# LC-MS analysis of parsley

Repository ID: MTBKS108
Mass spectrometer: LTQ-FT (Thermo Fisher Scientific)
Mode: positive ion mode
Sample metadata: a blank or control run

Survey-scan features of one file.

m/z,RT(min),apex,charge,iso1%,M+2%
581.555,66.19,6.8e3,-,-,-
526.172,66.19,6.4e3,-,-,-
380.228,66.19,4.5e3,-,-,-
581.566,66.22,6.6e3,-,-,-
392.287,66.26,5.3e3,-,-,-
649.979,66.26,5.0e3,-,-,-
1381.210,66.33,5.2e3,-,-,-
249.206,66.37,9.2e3,1,21,-
581.585,66.37,7.6e3,-,-,-
526.198,66.37,7.3e3,-,-,-
650.006,66.37,7.0e3,-,-,-
613.895,66.37,5.2e3,-,-,-
736.670,66.37,4.9e3,-,-,-
480.442,66.37,4.8e3,-,-,-
690.629,66.37,4.4e3,-,-,-
322.186,66.48,7.2e3,-,-,-
341.250,66.48,5.1e3,-,-,-
736.643,66.52,4.8e3,-,-,-
690.605,66.52,4.7e3,-,-,-
359.261,66.52,4.2e3,-,-,-
581.565,66.56,7.8e3,-,-,-
649.982,66.56,6.6e3,-,-,-
480.424,66.56,5.1e3,-,-,-
650.024,66.63,5.1e3,-,-,-
613.913,66.63,4.1e3,-,-,-
324.207,66.67,8.0e3,1,31,-
341.250,66.67,6.3e3,1,21,-
1104.982,66.67,4.4e3,-,-,-
581.591,66.71,5.3e3,-,-,-
287.222,66.71,4.8e3,-,-,-
392.287,66.71,4.7e3,-,-,-
649.983,66.86,6.6e3,-,-,-
480.426,66.86,5.2e3,-,-,-
1381.166,66.86,5.2e3,-,-,-
581.565,66.89,7.7e3,-,-,-
526.179,66.89,6.7e3,-,-,-
613.872,66.89,5.6e3,-,-,-
736.644,66.89,5.2e3,-,-,-
249.206,66.97,8.7e3,-,-,-
581.596,67.00,7.7e3,-,-,-
526.195,67.08,6.2e3,-,-,-
480.438,67.08,5.5e3,-,-,-
690.620,67.08,4.5e3,-,-,-
581.580,67.12,7.1e3,-,-,-
650.001,67.12,6.6e3,-,-,-
613.890,67.12,4.8e3,-,-,-
581.606,67.15,4.8e3,-,-,-
359.261,67.15,4.5e3,-,-,-
258.279,67.15,4.1e3,-,-,-
526.215,67.15,4.0e3,-,-,-
341.251,67.19,5.8e3,1,29,-
613.907,67.19,4.7e3,-,-,-
392.287,67.23,5.1e3,-,-,-
526.207,67.23,5.0e3,-,-,-
343.266,67.30,7.9e3,-,-,-
526.186,67.30,6.1e3,-,-,-
327.271,67.30,6.1e3,-,-,-
480.428,67.30,4.5e3,-,-,-
526.180,67.34,6.8e3,-,-,-
649.985,67.34,6.5e3,-,-,-
736.649,67.34,5.0e3,-,-,-
480.424,67.34,5.0e3,-,-,-
690.608,67.34,4.1e3,-,-,-
581.566,67.38,7.2e3,-,-,-
380.228,67.38,7.1e3,-,-,-
1381.172,67.38,5.3e3,-,-,-
581.595,67.45,6.7e3,-,-,-
650.013,67.45,6.1e3,-,-,-
581.557,67.49,8.1e3,-,-,-
526.172,67.49,7.8e3,-,-,-
736.631,67.49,5.2e3,-,-,-
552.479,67.49,4.7e3,-,-,-
249.206,67.53,9.4e3,-,-,-
318.300,67.53,5.4e3,-,-,-
480.426,67.53,5.1e3,-,-,-
649.974,67.60,7.2e3,-,-,-
1381.146,67.60,5.1e3,-,-,-
1104.932,67.60,4.1e3,-,-,-
613.865,67.64,6.0e3,-,-,-
581.581,67.75,8.5e3,-,-,-
526.196,67.75,7.3e3,-,-,-
650.002,67.75,7.3e3,-,-,-
613.890,67.75,5.7e3,-,-,-
736.668,67.75,5.4e3,-,-,-
690.627,67.75,5.0e3,-,-,-
1104.979,67.75,4.5e3,-,-,-
1381.217,67.79,5.1e3,-,-,-
392.287,67.90,5.2e3,-,-,-
736.687,67.93,4.4e3,-,-,-
526.208,67.97,5.3e3,-,-,-
650.019,67.97,5.2e3,-,-,-
581.605,68.02,5.7e3,-,-,-
581.615,68.02,4.3e3,-,-,-
613.909,68.02,4.3e3,-,-,-
343.266,68.06,9.4e3,-,-,-
324.207,68.10,9.0e3,-,-,-
480.435,68.10,4.4e3,-,-,-
249.206,68.13,8.6e3,-,-,-
341.250,68.17,6.6e3,1,32,-
581.588,68.24,7.9e3,-,-,-
